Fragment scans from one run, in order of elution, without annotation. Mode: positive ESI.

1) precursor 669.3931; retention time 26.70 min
n, mz, INTENSITY %
1, 111.102, 1
2, 142.112, 1
3, 277.107, 1
4, 285.230, 1
5, 323.148, 1
6, 357.144, 6
7, 358.146, 1
8, 369.357, 2
9, 370.330, 1
10, 375.263, 1
11, 377.197, 1
12, 434.791, 1
13, 463.318, 1
14, 578.251, 1
15, 652.405, 1
16, 666.427, 2
17, 667.420, 2
18, 669.397, 100

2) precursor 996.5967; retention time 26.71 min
n, mz, INTENSITY %
1, 105.071, 100
2, 251.145, 18
3, 278.109, 24
4, 287.241, 18
5, 328.171, 29
6, 329.188, 60
7, 330.169, 45
8, 357.150, 23
9, 373.134, 31
10, 373.209, 35
11, 375.259, 93
12, 420.095, 18
13, 511.340, 51
14, 641.367, 21
15, 647.409, 31
16, 648.430, 25
17, 936.560, 20
18, 979.565, 19

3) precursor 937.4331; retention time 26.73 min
n, mz, INTENSITY %
1, 281.104, 29
2, 327.136, 28
3, 328.140, 28
4, 345.154, 100
5, 346.159, 37
6, 367.133, 69
7, 381.161, 59
8, 413.185, 41
9, 431.194, 69
10, 453.162, 68
11, 467.202, 29
12, 471.186, 25
13, 517.223, 29
14, 531.233, 28
15, 603.251, 47
16, 625.246, 60
17, 711.293, 39
18, 815.328, 28

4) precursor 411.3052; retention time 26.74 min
n, mz, INTENSITY %
1, 91.052, 8
2, 103.060, 3
3, 105.069, 4
4, 107.075, 2
5, 108.047, 3
6, 121.062, 25
7, 133.086, 5
8, 135.069, 4
9, 270.955, 2
10, 271.154, 100
11, 279.159, 2
12, 291.224, 20
13, 292.309, 3
14, 305.245, 2
15, 375.320, 2
16, 393.363, 4
17, 397.297, 14
18, 409.295, 2

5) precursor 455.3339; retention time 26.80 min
n, mz, INTENSITY %
1, 91.046, 6
2, 103.051, 8
3, 105.063, 8
4, 107.054, 10
5, 121.062, 25
6, 133.087, 7
7, 135.079, 5
8, 271.156, 8
9, 273.219, 3
10, 277.235, 3
11, 291.230, 63
12, 315.179, 82
13, 335.259, 14
14, 397.295, 4
15, 437.319, 3
16, 441.321, 100
17, 453.207, 4
18, 455.340, 4

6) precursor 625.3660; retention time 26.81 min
n, mz, INTENSITY %
1, 309.248, 2
2, 311.259, 2
3, 325.253, 1
4, 339.287, 2
5, 353.273, 2
6, 357.171, 1
7, 411.371, 1
8, 412.349, 1
9, 413.326, 1
10, 445.363, 1
11, 573.489, 10
12, 574.483, 5
13, 589.475, 5
14, 590.479, 2
15, 591.491, 3
16, 592.486, 1
17, 623.369, 1
18, 625.370, 100

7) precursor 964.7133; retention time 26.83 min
n, mz, INTENSITY %
1, 139.092, 10
2, 292.215, 11
3, 293.214, 12
4, 345.159, 10
5, 350.275, 11
6, 357.141, 36
7, 358.167, 11
8, 427.059, 10
9, 465.307, 16
10, 493.369, 13
11, 523.379, 30
12, 543.344, 10
13, 736.500, 12
14, 830.539, 14
15, 932.513, 12
16, 948.666, 34
17, 949.690, 11
18, 964.720, 100

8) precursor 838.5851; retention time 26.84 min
n, mz, INTENSITY %
1, 110.114, 17
2, 121.056, 20
3, 277.208, 28
4, 279.177, 18
5, 287.221, 19
6, 292.098, 16
7, 349.268, 17
8, 389.279, 20
9, 400.208, 21
10, 403.048, 17
11, 429.255, 18
12, 513.240, 19
13, 717.610, 17
14, 725.327, 17
15, 746.520, 30
16, 755.936, 18
17, 821.486, 28
18, 838.581, 100

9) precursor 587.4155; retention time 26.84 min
n, mz, INTENSITY %
1, 91.049, 5
2, 105.069, 4
3, 107.075, 4
4, 121.064, 11
5, 133.080, 6
6, 135.074, 4
7, 291.233, 44
8, 305.237, 6
9, 335.256, 20
10, 411.365, 6
11, 412.358, 4
12, 447.263, 14
13, 467.349, 4
14, 485.354, 5
15, 529.372, 9
16, 543.396, 4
17, 573.396, 100
18, 574.409, 8

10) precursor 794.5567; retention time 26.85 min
n, mz, INTENSITY %
1, 109.092, 9
2, 291.218, 5
3, 299.189, 4
4, 333.211, 4
5, 483.352, 7
6, 523.458, 5
7, 535.477, 6
8, 537.520, 6
9, 604.519, 6
10, 605.541, 33
11, 605.772, 4
12, 606.538, 26
13, 607.561, 8
14, 643.428, 5
15, 702.474, 4
16, 777.529, 10
17, 778.557, 9
18, 794.560, 100

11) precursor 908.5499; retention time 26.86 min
n, mz, INTENSITY %
1, 103.063, 31
2, 105.068, 100
3, 106.066, 40
4, 271.156, 32
5, 329.190, 80
6, 338.255, 37
7, 365.419, 26
8, 441.262, 28
9, 466.490, 44
10, 643.480, 25
11, 713.667, 33
12, 789.465, 30
13, 812.215, 28
14, 892.492, 50
15, 893.618, 27
16, 894.683, 35
17, 894.861, 28
18, 895.595, 37

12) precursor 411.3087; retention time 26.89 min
n, mz, INTENSITY %
1, 91.046, 29
2, 93.061, 9
3, 104.067, 10
4, 109.135, 6
5, 121.058, 8
6, 165.097, 7
7, 271.150, 100
8, 274.170, 8
9, 291.237, 30
10, 295.011, 6
11, 305.250, 9
12, 306.079, 6
13, 335.255, 10
14, 393.219, 6
15, 394.412, 7
16, 395.325, 8
17, 397.297, 51
18, 409.281, 8

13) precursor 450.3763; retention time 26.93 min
n, mz, INTENSITY %
1, 97.062, 7
2, 131.073, 7
3, 133.074, 7
4, 145.124, 100
5, 291.233, 9
6, 299.176, 8
7, 371.339, 7
8, 397.320, 9
9, 413.295, 9
10, 415.275, 18
11, 417.355, 8
12, 425.130, 7
13, 430.270, 7
14, 431.288, 10
15, 432.349, 15
16, 433.353, 12
17, 434.364, 12
18, 448.372, 18

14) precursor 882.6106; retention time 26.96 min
n, mz, INTENSITY %
1, 118.091, 60
2, 271.160, 54
3, 274.225, 49
4, 291.226, 52
5, 306.247, 56
6, 343.102, 54
7, 446.371, 50
8, 455.348, 55
9, 473.377, 49
10, 476.295, 49
11, 511.335, 56
12, 559.415, 59
13, 790.561, 66
14, 791.508, 72
15, 838.657, 54
16, 866.607, 83
17, 867.392, 54
18, 867.578, 100

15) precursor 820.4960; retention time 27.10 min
n, mz, INTENSITY %
1, 105.065, 96
2, 281.130, 18
3, 329.157, 25
4, 389.284, 21
5, 403.230, 51
6, 421.320, 30
7, 425.203, 34
8, 477.289, 17
9, 596.335, 18
10, 605.533, 17
11, 699.411, 35
12, 700.404, 19
13, 803.480, 40
14, 804.486, 35
15, 805.527, 36
16, 806.573, 19
17, 807.532, 32
18, 820.503, 100

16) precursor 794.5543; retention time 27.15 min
n, mz, INTENSITY %
1, 107.077, 2
2, 121.064, 2
3, 133.088, 1
4, 291.232, 6
5, 292.236, 2
6, 333.254, 1
7, 335.258, 2
8, 377.269, 1
9, 425.211, 2
10, 605.551, 6
11, 606.547, 4
12, 643.445, 2
13, 701.476, 5
14, 702.474, 3
15, 777.535, 9
16, 778.537, 8
17, 779.535, 3
18, 794.556, 100

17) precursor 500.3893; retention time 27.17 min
n, mz, INTENSITY %
1, 121.062, 16
2, 291.229, 100
3, 292.237, 19
4, 305.243, 9
5, 311.189, 19
6, 315.172, 31
7, 329.190, 22
8, 331.254, 11
9, 335.259, 19
10, 336.252, 9
11, 359.206, 43
12, 399.318, 12
13, 435.345, 11
14, 445.342, 10
15, 455.332, 36
16, 485.342, 47
17, 486.354, 12
18, 500.388, 85

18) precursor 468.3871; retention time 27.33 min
n, mz, INTENSITY %
1, 105.072, 3
2, 118.069, 3
3, 133.086, 9
4, 283.173, 61
5, 284.184, 7
6, 291.231, 39
7, 301.273, 7
8, 305.247, 3
9, 311.189, 6
10, 315.177, 12
11, 329.191, 4
12, 363.303, 5
13, 407.336, 9
14, 451.358, 100
15, 452.365, 26
16, 453.364, 6
17, 455.330, 14
18, 466.420, 3

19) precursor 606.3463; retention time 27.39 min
n, mz, INTENSITY %
1, 107.048, 5
2, 121.063, 16
3, 133.083, 16
4, 135.080, 5
5, 261.216, 5
6, 305.246, 36
7, 306.253, 9
8, 331.261, 4
9, 349.272, 15
10, 350.275, 5
11, 359.209, 4
12, 409.228, 4
13, 447.260, 46
14, 448.263, 13
15, 587.414, 100
16, 588.417, 47
17, 589.420, 12
18, 604.440, 64

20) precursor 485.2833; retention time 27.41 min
n, mz, INTENSITY %
1, 91.046, 100
2, 104.056, 24
3, 117.115, 12
4, 133.098, 74
5, 283.182, 35
6, 288.200, 13
7, 289.205, 17
8, 291.225, 15
9, 303.225, 14
10, 317.253, 14
11, 343.221, 14
12, 349.298, 12
13, 350.102, 11
14, 386.355, 18
15, 452.291, 11
16, 465.368, 49
17, 466.387, 13
18, 467.325, 23

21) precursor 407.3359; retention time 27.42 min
n, mz, INTENSITY %
1, 95.042, 9
2, 103.060, 13
3, 281.241, 11
4, 289.198, 12
5, 291.237, 16
6, 310.263, 11
7, 314.294, 10
8, 320.238, 9
9, 328.229, 10
10, 354.299, 11
11, 360.197, 12
12, 369.296, 11
13, 371.069, 10
14, 372.347, 18
15, 373.238, 8
16, 391.284, 8
17, 405.244, 100
18, 405.428, 11

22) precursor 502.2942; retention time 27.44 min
n, mz, INTENSITY %
1, 91.047, 40
2, 95.079, 7
3, 105.064, 29
4, 107.081, 13
5, 109.063, 15
6, 111.078, 15
7, 117.074, 7
8, 127.070, 14
9, 133.098, 100
10, 134.098, 8
11, 149.096, 7
12, 171.108, 7
13, 291.226, 8
14, 337.203, 26
15, 359.204, 15
16, 485.322, 44
17, 486.324, 12
18, 500.380, 7

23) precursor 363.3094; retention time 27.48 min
n, mz, INTENSITY %
1, 104.057, 55
2, 108.045, 58
3, 109.137, 67
4, 264.253, 72
5, 285.204, 60
6, 291.089, 45
7, 292.189, 82
8, 296.220, 69
9, 297.208, 51
10, 303.258, 42
11, 311.263, 55
12, 318.045, 51
13, 319.296, 45
14, 343.200, 42
15, 345.299, 60
16, 346.275, 54
17, 348.171, 58
18, 361.290, 100

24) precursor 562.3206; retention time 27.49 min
n, mz, INTENSITY %
1, 121.062, 34
2, 133.085, 28
3, 135.082, 8
4, 261.219, 9
5, 291.231, 14
6, 305.247, 49
7, 306.249, 14
8, 315.180, 10
9, 349.273, 22
10, 350.272, 8
11, 359.203, 11
12, 399.235, 14
13, 403.233, 93
14, 404.236, 27
15, 543.387, 100
16, 544.390, 46
17, 545.392, 11
18, 560.413, 33

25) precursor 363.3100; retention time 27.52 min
n, mz, INTENSITY %
1, 95.075, 37
2, 117.069, 36
3, 119.062, 33
4, 120.043, 31
5, 121.088, 28
6, 133.090, 33
7, 224.033, 27
8, 265.167, 34
9, 277.218, 55
10, 288.197, 37
11, 297.197, 100
12, 302.285, 25
13, 310.173, 28
14, 320.204, 34
15, 347.269, 27
16, 355.347, 27
17, 361.226, 69
18, 363.305, 90

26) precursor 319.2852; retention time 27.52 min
n, mz, INTENSITY %
1, 105.065, 26
2, 106.067, 22
3, 107.080, 43
4, 116.077, 26
5, 184.235, 20
6, 227.128, 15
7, 245.877, 24
8, 261.217, 26
9, 275.158, 36
10, 278.254, 24
11, 285.126, 22
12, 286.142, 26
13, 288.194, 23
14, 300.219, 35
15, 304.237, 18
16, 315.241, 29
17, 316.113, 30
18, 317.238, 100

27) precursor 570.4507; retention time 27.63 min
n, mz, INTENSITY %
1, 105.061, 12
2, 291.223, 24
3, 305.243, 21
4, 315.179, 14
5, 327.202, 19
6, 331.267, 14
7, 335.255, 40
8, 337.199, 14
9, 355.216, 31
10, 371.232, 68
11, 372.231, 23
12, 399.240, 12
13, 481.358, 20
14, 499.354, 14
15, 553.424, 100
16, 554.431, 28
17, 555.416, 17
18, 557.408, 40

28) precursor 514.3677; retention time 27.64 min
n, mz, INTENSITY %
1, 91.048, 9
2, 105.067, 10
3, 107.050, 11
4, 121.062, 35
5, 133.087, 15
6, 135.079, 8
7, 271.157, 8
8, 291.230, 31
9, 305.245, 37
10, 315.177, 11
11, 335.257, 12
12, 349.273, 8
13, 355.208, 48
14, 359.206, 100
15, 360.209, 14
16, 373.220, 23
17, 499.361, 70
18, 500.369, 13

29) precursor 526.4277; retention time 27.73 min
n, mz, INTENSITY %
1, 133.087, 5
2, 283.180, 7
3, 289.208, 6
4, 291.237, 16
5, 311.187, 28
6, 315.295, 10
7, 327.200, 100
8, 328.213, 11
9, 353.300, 6
10, 357.269, 5
11, 465.372, 5
12, 509.404, 66
13, 510.406, 18
14, 511.372, 9
15, 513.395, 7
16, 524.378, 7
17, 524.558, 5
18, 526.423, 16

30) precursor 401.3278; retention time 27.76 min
n, mz, INTENSITY %
1, 95.079, 11
2, 105.065, 5
3, 107.082, 7
4, 109.087, 5
5, 113.092, 11
6, 114.094, 6
7, 119.086, 6
8, 273.207, 5
9, 277.217, 96
10, 278.216, 22
11, 291.238, 42
12, 295.226, 100
13, 296.232, 17
14, 297.234, 4
15, 347.292, 10
16, 365.303, 60
17, 366.310, 12
18, 399.326, 10

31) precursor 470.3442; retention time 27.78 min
n, mz, INTENSITY %
1, 91.047, 14
2, 101.054, 9
3, 103.051, 16
4, 105.066, 20
5, 107.048, 29
6, 119.070, 7
7, 121.063, 48
8, 133.084, 14
9, 135.080, 10
10, 291.230, 100
11, 292.236, 8
12, 305.246, 20
13, 311.184, 55
14, 315.181, 81
15, 316.180, 6
16, 329.195, 64
17, 330.197, 7
18, 455.335, 44

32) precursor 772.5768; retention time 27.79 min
n, mz, INTENSITY %
1, 99.086, 7
2, 115.073, 6
3, 277.255, 5
4, 291.215, 6
5, 309.214, 8
6, 331.275, 5
7, 374.301, 14
8, 389.275, 11
9, 423.309, 72
10, 424.320, 12
11, 575.477, 5
12, 603.545, 7
13, 614.465, 4
14, 755.535, 17
15, 756.533, 10
16, 757.463, 5
17, 758.569, 6
18, 772.572, 100

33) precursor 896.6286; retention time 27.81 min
n, mz, INTENSITY %
1, 92.054, 25
2, 255.074, 22
3, 290.104, 34
4, 292.224, 21
5, 302.203, 21
6, 313.079, 24
7, 348.143, 22
8, 352.222, 25
9, 353.195, 25
10, 403.262, 23
11, 423.304, 100
12, 439.287, 29
13, 499.383, 33
14, 517.320, 22
15, 648.628, 22
16, 731.453, 24
17, 746.481, 57
18, 882.536, 59

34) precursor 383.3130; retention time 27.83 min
n, mz, INTENSITY %
1, 77.010, 3
2, 91.049, 15
3, 92.045, 4
4, 93.065, 6
5, 95.045, 3
6, 103.050, 15
7, 105.069, 9
8, 107.063, 7
9, 117.068, 4
10, 121.062, 49
11, 133.071, 3
12, 165.098, 6
13, 277.208, 3
14, 291.231, 100
15, 292.233, 18
16, 296.232, 3
17, 305.242, 4
18, 367.285, 4

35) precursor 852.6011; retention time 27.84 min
n, mz, INTENSITY %
1, 91.041, 38
2, 127.112, 38
3, 291.215, 59
4, 292.227, 38
5, 299.701, 36
6, 315.225, 64
7, 316.253, 54
8, 365.172, 41
9, 375.299, 37
10, 398.245, 39
11, 405.373, 34
12, 423.309, 100
13, 644.445, 61
14, 702.461, 37
15, 737.498, 39
16, 836.584, 86
17, 838.512, 58
18, 852.589, 95

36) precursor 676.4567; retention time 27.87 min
n, mz, INTENSITY %
1, 91.050, 2
2, 279.155, 2
3, 291.234, 5
4, 315.241, 58
5, 316.246, 11
6, 317.258, 3
7, 330.209, 2
8, 336.253, 1
9, 496.395, 4
10, 497.388, 1
11, 500.382, 1
12, 533.288, 2
13, 659.422, 3
14, 660.436, 2
15, 661.442, 3
16, 662.458, 2
17, 674.481, 4
18, 676.462, 100

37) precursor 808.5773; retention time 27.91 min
n, mz, INTENSITY %
1, 89.054, 5
2, 91.044, 5
3, 133.078, 5
4, 147.072, 5
5, 291.230, 9
6, 292.239, 7
7, 308.238, 5
8, 315.242, 8
9, 423.320, 11
10, 424.302, 7
11, 518.446, 5
12, 657.457, 8
13, 658.458, 13
14, 659.452, 6
15, 791.544, 11
16, 792.530, 8
17, 794.491, 5
18, 808.576, 100

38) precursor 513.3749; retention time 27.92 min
n, mz, INTENSITY %
1, 101.058, 4
2, 103.058, 5
3, 107.049, 10
4, 121.064, 11
5, 271.152, 8
6, 277.214, 16
7, 291.227, 15
8, 305.247, 25
9, 311.183, 8
10, 315.182, 4
11, 335.257, 5
12, 349.272, 6
13, 359.207, 100
14, 371.214, 4
15, 423.310, 4
16, 481.364, 6
17, 499.362, 47
18, 510.524, 4

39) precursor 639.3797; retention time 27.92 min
n, mz, INTENSITY %
1, 255.228, 1
2, 281.150, 1
3, 291.219, 1
4, 309.220, 1
5, 315.243, 2
6, 316.238, 1
7, 327.177, 1
8, 369.347, 2
9, 425.348, 1
10, 443.351, 1
11, 516.361, 1
12, 621.413, 1
13, 623.449, 1
14, 624.285, 1
15, 637.390, 2
16, 637.576, 1
17, 637.797, 1
18, 639.383, 100

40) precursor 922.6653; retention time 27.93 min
n, mz, INTENSITY %
1, 115.065, 21
2, 254.188, 22
3, 292.087, 17
4, 299.278, 21
5, 315.239, 100
6, 316.239, 53
7, 317.275, 19
8, 396.105, 18
9, 396.347, 18
10, 411.299, 18
11, 423.305, 25
12, 474.365, 18
13, 523.452, 18
14, 541.305, 19
15, 579.403, 22
16, 631.456, 17
17, 657.155, 22
18, 908.636, 25

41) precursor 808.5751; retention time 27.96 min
n, mz, INTENSITY %
1, 121.059, 5
2, 131.066, 5
3, 133.076, 3
4, 291.221, 20
5, 305.234, 4
6, 315.229, 4
7, 318.715, 3
8, 323.186, 4
9, 531.357, 4
10, 599.401, 4
11, 657.444, 12
12, 658.464, 16
13, 676.449, 4
14, 715.480, 4
15, 791.553, 11
16, 792.547, 14
17, 793.539, 11
18, 808.578, 100

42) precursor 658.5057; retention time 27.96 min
n, mz, INTENSITY %
1, 121.064, 20
2, 133.083, 9
3, 279.152, 8
4, 291.232, 55
5, 299.184, 17
6, 317.242, 15
7, 333.251, 12
8, 335.256, 47
9, 375.281, 7
10, 443.264, 27
11, 459.276, 100
12, 460.283, 27
13, 511.361, 14
14, 569.405, 84
15, 587.406, 7
16, 641.474, 13
17, 645.457, 92
18, 658.509, 78

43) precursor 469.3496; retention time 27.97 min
n, mz, INTENSITY %
1, 91.047, 12
2, 103.050, 7
3, 105.068, 9
4, 107.063, 6
5, 119.083, 6
6, 121.060, 23
7, 133.080, 7
8, 271.160, 6
9, 291.233, 54
10, 305.249, 14
11, 311.186, 20
12, 315.178, 100
13, 329.199, 10
14, 349.260, 6
15, 397.285, 4
16, 437.325, 14
17, 455.338, 40
18, 467.436, 6

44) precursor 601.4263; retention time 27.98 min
n, mz, INTENSITY %
1, 119.075, 16
2, 121.058, 20
3, 291.234, 75
4, 292.221, 30
5, 305.225, 40
6, 313.215, 20
7, 313.268, 26
8, 317.224, 27
9, 349.266, 19
10, 357.143, 21
11, 415.248, 18
12, 447.255, 23
13, 481.346, 23
14, 495.395, 84
15, 496.408, 20
16, 567.448, 36
17, 587.407, 47
18, 599.368, 100

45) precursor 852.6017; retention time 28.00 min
n, mz, INTENSITY %
1, 117.083, 10
2, 121.063, 17
3, 291.222, 9
4, 291.295, 8
5, 292.240, 15
6, 335.249, 13
7, 444.257, 9
8, 525.343, 9
9, 643.414, 8
10, 662.442, 11
11, 701.468, 17
12, 702.458, 41
13, 704.462, 8
14, 835.562, 13
15, 836.584, 41
16, 837.573, 13
17, 838.548, 14
18, 852.597, 100

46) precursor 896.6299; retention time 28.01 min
n, mz, INTENSITY %
1, 107.077, 36
2, 119.046, 32
3, 137.078, 33
4, 291.244, 61
5, 297.234, 31
6, 307.169, 31
7, 309.188, 57
8, 333.261, 31
9, 365.177, 40
10, 403.243, 31
11, 434.328, 40
12, 439.792, 30
13, 586.371, 100
14, 600.444, 36
15, 747.543, 38
16, 872.706, 35
17, 880.604, 64
18, 881.572, 85

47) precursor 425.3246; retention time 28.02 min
n, mz, INTENSITY %
1, 91.043, 4
2, 101.055, 10
3, 103.055, 8
4, 107.052, 3
5, 117.072, 2
6, 121.064, 13
7, 267.134, 2
8, 271.152, 11
9, 277.205, 6
10, 283.152, 3
11, 285.174, 17
12, 291.229, 5
13, 335.255, 2
14, 365.193, 2
15, 407.323, 3
16, 409.307, 2
17, 411.300, 6
18, 423.304, 100

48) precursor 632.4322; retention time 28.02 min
n, mz, INTENSITY %
1, 107.077, 2
2, 121.061, 3
3, 273.210, 2
4, 291.231, 9
5, 292.224, 2
6, 317.243, 2
7, 335.260, 2
8, 351.293, 2
9, 403.228, 2
10, 489.284, 3
11, 529.381, 3
12, 530.383, 2
13, 615.413, 6
14, 616.427, 2
15, 617.415, 4
16, 629.461, 3
17, 630.457, 4
18, 632.435, 100

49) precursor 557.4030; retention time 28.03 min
n, mz, INTENSITY %
1, 105.060, 24
2, 106.072, 13
3, 273.212, 26
4, 277.216, 13
5, 287.243, 17
6, 291.233, 100
7, 292.224, 19
8, 305.242, 26
9, 331.278, 13
10, 335.260, 25
11, 336.249, 13
12, 355.215, 29
13, 403.225, 64
14, 423.307, 17
15, 467.325, 22
16, 525.359, 16
17, 543.395, 25
18, 555.337, 42

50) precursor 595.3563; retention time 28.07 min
n, mz, INTENSITY %
1, 107.102, 1
2, 119.083, 1
3, 255.219, 1
4, 274.168, 1
5, 291.217, 1
6, 298.236, 1
7, 315.169, 1
8, 377.245, 1
9, 429.282, 1
10, 437.281, 1
11, 461.227, 1
12, 531.384, 1
13, 541.308, 1
14, 563.467, 1
15, 577.399, 2
16, 592.442, 1
17, 593.348, 3
18, 595.357, 100

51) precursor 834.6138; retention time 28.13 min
n, mz, INTENSITY %
1, 123.117, 16
2, 262.214, 14
3, 283.166, 15
4, 315.285, 37
5, 354.216, 19
6, 357.144, 13
7, 379.267, 16
8, 444.164, 13
9, 448.376, 15
10, 481.305, 18
11, 636.372, 23
12, 637.406, 14
13, 769.513, 13
14, 782.459, 15
15, 817.590, 41
16, 818.590, 100
17, 819.582, 43
18, 820.446, 14

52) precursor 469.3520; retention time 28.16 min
n, mz, INTENSITY %
1, 91.048, 45
2, 103.052, 23
3, 105.069, 29
4, 107.051, 40
5, 121.062, 62
6, 277.207, 30
7, 283.166, 15
8, 291.236, 100
9, 303.236, 15
10, 311.191, 30
11, 315.176, 43
12, 327.167, 18
13, 329.196, 56
14, 335.250, 18
15, 343.233, 19
16, 437.341, 17
17, 455.335, 35
18, 467.319, 44

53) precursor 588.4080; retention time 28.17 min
n, mz, INTENSITY %
1, 87.033, 3
2, 91.049, 3
3, 291.234, 14
4, 292.232, 2
5, 311.174, 2
6, 315.195, 2
7, 317.275, 2
8, 335.255, 4
9, 355.207, 2
10, 359.203, 3
11, 445.248, 2
12, 485.350, 8
13, 486.351, 3
14, 569.384, 3
15, 571.378, 5
16, 572.375, 2
17, 573.419, 4
18, 588.409, 100

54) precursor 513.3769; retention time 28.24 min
n, mz, INTENSITY %
1, 91.051, 12
2, 105.060, 15
3, 121.066, 6
4, 277.212, 8
5, 291.228, 100
6, 292.237, 14
7, 311.188, 11
8, 327.217, 8
9, 331.270, 6
10, 413.358, 6
11, 431.348, 10
12, 449.348, 9
13, 459.359, 6
14, 469.343, 8
15, 499.352, 13
16, 510.528, 9
17, 511.316, 11
18, 511.556, 8

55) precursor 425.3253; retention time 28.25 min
n, mz, INTENSITY %
1, 101.052, 8
2, 103.055, 6
3, 105.073, 4
4, 107.059, 4
5, 121.063, 11
6, 267.137, 4
7, 277.219, 6
8, 283.152, 3
9, 285.163, 18
10, 291.216, 12
11, 292.237, 5
12, 295.276, 3
13, 306.237, 4
14, 365.200, 4
15, 407.314, 6
16, 408.334, 3
17, 411.309, 3
18, 423.309, 100

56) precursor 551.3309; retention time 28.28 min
n, mz, INTENSITY %
1, 291.241, 1
2, 357.137, 1
3, 548.509, 1
4, 549.357, 2
5, 551.333, 100

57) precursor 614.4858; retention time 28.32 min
n, mz, INTENSITY %
1, 105.066, 10
2, 107.057, 6
3, 121.064, 11
4, 273.218, 8
5, 291.232, 50
6, 313.198, 11
7, 317.243, 7
8, 331.262, 7
9, 335.257, 14
10, 355.216, 7
11, 399.242, 72
12, 415.253, 100
13, 416.252, 19
14, 467.339, 9
15, 525.382, 54
16, 583.415, 7
17, 597.456, 12
18, 601.427, 64

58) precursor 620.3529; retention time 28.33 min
n, mz, INTENSITY %
1, 105.068, 13
2, 107.051, 9
3, 121.062, 39
4, 131.069, 14
5, 133.083, 14
6, 135.078, 19
7, 291.232, 71
8, 292.233, 16
9, 313.196, 14
10, 335.254, 17
11, 399.237, 100
12, 400.242, 28
13, 467.335, 10
14, 525.375, 67
15, 526.380, 21
16, 601.430, 72
17, 602.433, 31
18, 618.454, 94

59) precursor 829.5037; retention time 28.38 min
n, mz, INTENSITY %
1, 101.052, 8
2, 115.081, 7
3, 117.091, 7
4, 299.271, 11
5, 349.271, 10
6, 360.209, 9
7, 398.199, 7
8, 450.928, 7
9, 471.389, 10
10, 473.289, 7
11, 479.307, 7
12, 497.144, 7
13, 543.308, 9
14, 639.221, 8
15, 671.435, 8
16, 693.949, 8
17, 794.480, 7
18, 829.495, 100

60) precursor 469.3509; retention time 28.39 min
n, mz, INTENSITY %
1, 91.048, 14
2, 97.060, 13
3, 105.058, 24
4, 107.063, 17
5, 121.068, 11
6, 277.214, 10
7, 278.227, 10
8, 283.178, 11
9, 291.232, 100
10, 292.224, 12
11, 315.158, 15
12, 335.241, 11
13, 397.288, 21
14, 399.319, 11
15, 415.320, 28
16, 416.318, 21
17, 433.324, 33
18, 452.350, 15

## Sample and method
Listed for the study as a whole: Salinispora, Pseudomonas stutzeri, Pseudomonas plecoglossicida, Bacillus velezensis
Acquired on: micrOTOF-Q II
Preparation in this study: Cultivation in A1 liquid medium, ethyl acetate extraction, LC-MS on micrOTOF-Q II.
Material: culture extract
Extract: ethyl acetate
Medium: A1 liquid medium
Data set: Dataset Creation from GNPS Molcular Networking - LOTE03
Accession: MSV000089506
